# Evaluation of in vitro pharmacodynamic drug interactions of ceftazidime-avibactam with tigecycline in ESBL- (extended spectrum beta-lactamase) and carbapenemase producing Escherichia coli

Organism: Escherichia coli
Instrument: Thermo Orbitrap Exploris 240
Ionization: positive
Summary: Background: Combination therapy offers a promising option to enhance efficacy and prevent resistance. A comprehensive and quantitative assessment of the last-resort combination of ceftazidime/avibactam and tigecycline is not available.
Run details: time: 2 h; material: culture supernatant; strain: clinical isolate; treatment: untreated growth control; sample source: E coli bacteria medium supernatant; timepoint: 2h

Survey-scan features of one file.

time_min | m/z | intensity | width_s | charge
7.97 | 674.3495 | 6.2e5 | 10 | 1
7.97 | 206.1021 | 5.0e5 | 6 | -
7.99 | 261.1442 | 5.3e6 | 6 | 1
7.99 | 277.1179 | 2.8e6 | 6 | 1
7.99 | 535.2504 | 1.8e6 | 15 | 1
7.99 | 879.4551 | 1.6e6 | 10 | 1
7.99 | 120.0653 | 1.4e6 | 39 | -
7.99 | 447.2444 | 6.3e5 | 5 | -
7.99 | 346.1968 | 5.6e5 | 5 | -
7.99 | 294.1445 | 5.0e5 | 14 | -
8.01 | 104.0704 | 4.1e6 | 6 | 1
8.01 | 290.1707 | 2.9e6 | 6 | 1
8.01 | 175.1075 | 2.0e6 | 12 | 1
8.01 | 229.1181 | 8.6e5 | 8 | -
8.01 | 344.1449 | 7.7e5 | 7 | -
8.01 | 430.1717 | 6.3e5 | 8 | 1
8.01 | 129.1020 | 5.6e5 | 17 | -
8.01 | 280.1404 | 5.2e5 | 12 | -
8.02 | 217.0817 | 3.5e6 | 4 | -
8.04 | 72.0806 | 4.5e6 | 3 | -
8.04 | 267.1007 | 1.5e6 | 11 | 1
8.04 | 338.0498 | 8.9e5 | 11 | -
8.04 | 340.0469 | 8.0e5 | 11 | -
8.04 | 283.0495 | 4.9e5 | 11 | -
8.05 | 201.1232 | 1.6e6 | 10 | -
8.05 | 285.0466 | 8.1e5 | 11 | -
8.05 | 713.0655 | 6.6e5 | 11 | 1
8.05 | 711.0687 | 5.1e5 | 11 | 1
8.07 | 74.0599 | 1.3e6 | 8 | -
8.08 | 148.0966 | 5.4e5 | 6 | -
8.10 | 305.1339 | 5.7e6 | 5 | 1
8.10 | 186.1235 | 1.8e6 | 4 | -
8.10 | 182.0480 | 5.6e5 | 6 | -
8.11 | 277.0849 | 3.6e6 | 7 | 1
8.11 | 424.2074 | 6.7e5 | 6 | 1
8.11 | 463.1852 | 6.5e5 | 6 | 1
8.11 | 292.1288 | 6.4e5 | 8 | 1
8.13 | 185.0919 | 1.1e6 | 7 | 1
8.13 | 187.1118 | 8.5e5 | 12 | -
8.13 | 345.1440 | 5.0e5 | 7 | -
8.14 | 86.0963 | 5.6e6 | 3 | -
8.14 | 359.2649 | 1.0e6 | 6 | -
8.14 | 225.1232 | 9.5e5 | 11 | -
8.14 | 241.1544 | 8.7e5 | 14 | 1
8.14 | 265.1544 | 8.0e5 | 13 | 1
8.14 | 197.1283 | 7.7e5 | 11 | -
8.14 | 305.1128 | 5.7e5 | 6 | 1
8.14 | 295.1648 | 5.6e5 | 10 | 1
8.14 | 84.0442 | 5.3e5 | 10 | -
8.14 | 247.1109 | 5.2e5 | 12 | -
8.14 | 385.2191 | 5.2e5 | 14 | -
8.16 | 344.1812 | 6.3e6 | 7 | 1
8.16 | 263.1386 | 3.0e6 | 12 | 1
8.16 | 130.0497 | 2.9e6 | 6 | 1
8.16 | 211.1439 | 1.1e6 | 11 | 1
8.16 | 199.1075 | 9.0e5 | 8 | 1
8.16 | 258.1082 | 7.4e5 | 5 | -
8.16 | 227.1388 | 7.3e5 | 13 | 1
8.16 | 102.0548 | 6.7e5 | 8 | -
8.16 | 447.2444 | 6.3e5 | 7 | 1
8.18 | 243.1337 | 6.6e6 | 9 | 1
8.18 | 192.0864 | 6.0e6 | 7 | -
8.18 | 72.0806 | 5.5e6 | 11 | -
8.18 | 174.0871 | 2.9e6 | 6 | -
8.18 | 257.1493 | 2.8e6 | 12 | 1
8.18 | 230.1497 | 2.8e6 | 7 | 1
8.18 | 253.1181 | 2.6e6 | 5 | 1
8.18 | 169.0970 | 1.4e6 | 6 | -
8.18 | 401.2867 | 1.4e6 | 6 | 1
8.18 | 267.1084 | 9.8e5 | 6 | 1
8.18 | 291.0972 | 8.4e5 | 4 | -
8.18 | 336.1585 | 8.4e5 | 6 | -
8.18 | 291.1335 | 8.0e5 | 10 | 1
8.18 | 531.2766 | 7.6e5 | 6 | 1
8.18 | 320.1812 | 7.4e5 | 8 | -
8.18 | 205.0639 | 7.2e5 | 6 | -
8.18 | 239.1388 | 6.9e5 | 11 | -
8.18 | 322.1393 | 6.7e5 | 5 | -
8.18 | 582.2873 | 5.4e5 | 5 | -
8.18 | 435.2710 | 5.2e5 | 6 | -
8.18 | 452.2135 | 4.8e5 | 6 | 1
8.18 | 485.2713 | 4.8e5 | 5 | -
8.19 | 410.2031 | 8.9e5 | 4 | -
8.19 | 148.0602 | 7.3e5 | 10 | -
8.19 | 281.1491 | 5.5e5 | 10 | 1
8.19 | 171.0763 | 5.4e5 | 5 | -
8.19 | 387.2711 | 5.3e5 | 4 | -
8.19 | 142.9384 | 4.9e5 | 5 | -
8.22 | 174.0135 | 4.7e6 | 5 | 1
8.22 | 184.9795 | 2.3e6 | 4 | -
8.22 | 279.1311 | 1.0e6 | 4 | -
8.22 | 299.9594 | 1.0e6 | 4 | -
8.22 | 265.1156 | 7.2e5 | 4 | -
8.24 | 160.0342 | 2.3e6 | 4 | -
8.24 | 309.9882 | 2.1e6 | 5 | -
8.24 | 252.9669 | 1.6e6 | 5 | -
8.24 | 242.0009 | 8.2e5 | 5 | -
8.25 | 624.8461 | 4.7e6 | 6 | 1
8.25 | 546.8303 | 2.1e6 | 8 | 1
8.25 | 614.8174 | 1.8e6 | 8 | 1
8.25 | 828.8079 | 1.6e6 | 6 | 1
8.25 | 682.8045 | 1.4e6 | 8 | -
8.25 | 750.7916 | 1.3e6 | 7 | 1
8.25 | 684.8014 | 9.4e5 | 7 | -
8.25 | 818.7791 | 8.8e5 | 7 | 1
8.27 | 634.8749 | 6.1e6 | 6 | 1
8.27 | 556.8589 | 5.6e6 | 7 | 1
8.27 | 352.8971 | 5.2e6 | 9 | 1
8.27 | 702.8621 | 4.3e6 | 6 | 1
8.27 | 692.8333 | 3.5e6 | 6 | 1
8.27 | 770.8493 | 2.6e6 | 6 | 1
8.27 | 760.8205 | 2.5e6 | 6 | 1
8.27 | 294.9385 | 2.2e6 | 6 | -
8.27 | 838.8365 | 1.5e6 | 6 | 1
8.27 | 176.0656 | 1.4e6 | 9 | -
8.27 | 296.0089 | 1.2e6 | 7 | -
8.27 | 162.0499 | 1.0e6 | 9 | -
8.27 | 284.9097 | 6.4e5 | 9 | -
8.27 | 210.0499 | 5.4e5 | 9 | 1
8.28 | 160.0343 | 2.6e6 | 8 | 1
8.28 | 312.0402 | 5.5e5 | 7 | -
8.31 | 122.0810 | 5.4e6 | 9 | -
8.31 | 72.0807 | 2.3e6 | 6 | -
8.33 | 410.8558 | 3.8e6 | 11 | 1
8.33 | 604.7886 | 9.6e5 | 10 | -
8.33 | 606.7855 | 9.1e5 | 9 | -
8.33 | 297.1893 | 7.9e5 | 4 | -
8.33 | 319.1711 | 5.1e5 | 5 | -
8.34 | 82.9447 | 5.8e6 | 4 | -
8.34 | 402.8241 | 2.2e6 | 6 | -
8.34 | 400.8270 | 2.2e6 | 6 | -
8.34 | 342.8683 | 1.6e6 | 6 | -
8.34 | 468.8143 | 1.3e6 | 6 | -
8.34 | 470.8112 | 1.3e6 | 6 | -
8.34 | 327.0899 | 1.2e6 | 7 | 1
8.34 | 536.8015 | 1.2e6 | 6 | -
8.34 | 538.7985 | 1.2e6 | 6 | -
8.34 | 344.8654 | 1.0e6 | 7 | -
8.34 | 528.7697 | 9.6e5 | 6 | -
8.34 | 423.2686 | 8.7e5 | 6 | 1
8.34 | 596.7568 | 7.8e5 | 5 | -
8.34 | 445.2505 | 7.7e5 | 5 | 1
8.34 | 404.8211 | 7.5e5 | 6 | -
8.34 | 457.2529 | 7.0e5 | 6 | -
8.34 | 526.7727 | 6.9e5 | 6 | -
8.34 | 395.0774 | 6.0e5 | 7 | 1
8.34 | 594.7598 | 5.9e5 | 6 | -
8.34 | 664.7441 | 5.8e5 | 5 | -
8.34 | 479.2348 | 5.6e5 | 6 | -
8.36 | 206.8937 | 2.2e6 | 7 | -
8.36 | 208.8907 | 1.6e6 | 7 | -
8.36 | 392.7953 | 1.5e6 | 5 | -
8.36 | 390.7982 | 1.1e6 | 5 | -
8.36 | 460.7826 | 9.4e5 | 6 | -
8.36 | 332.8395 | 7.3e5 | 6 | -
8.36 | 458.7855 | 7.1e5 | 6 | -
8.36 | 334.8366 | 7.0e5 | 6 | -
8.36 | 324.8078 | 6.7e5 | 6 | -
8.36 | 394.7923 | 6.6e5 | 5 | -
8.36 | 518.7410 | 6.4e5 | 5 | -
8.36 | 586.7281 | 5.9e5 | 5 | -
8.36 | 508.7121 | 5.1e5 | 5 | -
8.36 | 516.7440 | 5.0e5 | 5 | -
8.36 | 448.7567 | 5.0e5 | 5 | -
8.38 | 166.0860 | 3.0e6 | 6 | -
8.38 | 256.8205 | 9.1e5 | 6 | -
8.38 | 450.7537 | 7.4e5 | 5 | -
8.38 | 198.8619 | 6.7e5 | 7 | -
8.38 | 322.8107 | 5.3e5 | 6 | -
8.39 | 305.1080 | 2.9e6 | 10 | 1
8.39 | 385.0486 | 9.7e5 | 7 | 1
8.39 | 432.6933 | 9.5e5 | 6 | -
8.39 | 314.7790 | 8.7e5 | 6 | -
8.39 | 430.6962 | 8.6e5 | 6 | -
8.39 | 196.8649 | 7.4e5 | 7 | -
8.39 | 382.7665 | 6.8e5 | 7 | -
8.39 | 254.8234 | 6.5e5 | 7 | -
8.39 | 363.0667 | 6.3e5 | 8 | 1
8.39 | 440.7250 | 6.2e5 | 6 | -
8.39 | 316.7760 | 5.9e5 | 6 | -
8.39 | 442.7220 | 5.8e5 | 6 | -
8.39 | 312.7820 | 5.7e5 | 6 | -
8.39 | 443.0071 | 4.9e5 | 5 | -
8.42 | 230.1497 | 2.8e6 | 12 | -
8.44 | 242.1497 | 6.6e5 | 12 | 1
8.45 | 435.2711 | 8.1e5 | 9 | 1
8.47 | 86.0963 | 5.7e6 | 14 | -
8.47 | 164.9203 | 1.4e6 | 13 | -
8.47 | 263.0976 | 1.1e6 | 12 | 1
8.47 | 313.1243 | 1.0e6 | 7 | 1
8.47 | 247.1081 | 5.0e5 | 5 | -
8.50 | 320.1189 | 6.8e5 | 10 | 1
8.50 | 261.0456 | 6.3e5 | 6 | -
8.51 | 219.0714 | 7.7e5 | 7 | -
8.51 | 401.1768 | 6.1e5 | 7 | 1
8.53 | 298.1370 | 2.3e6 | 7 | 1
8.53 | 379.1949 | 2.0e6 | 7 | 1
8.53 | 344.1813 | 9.4e5 | 6 | 1
8.53 | 129.1021 | 5.4e5 | 7 | -
8.53 | 142.9383 | 5.4e5 | 22 | -
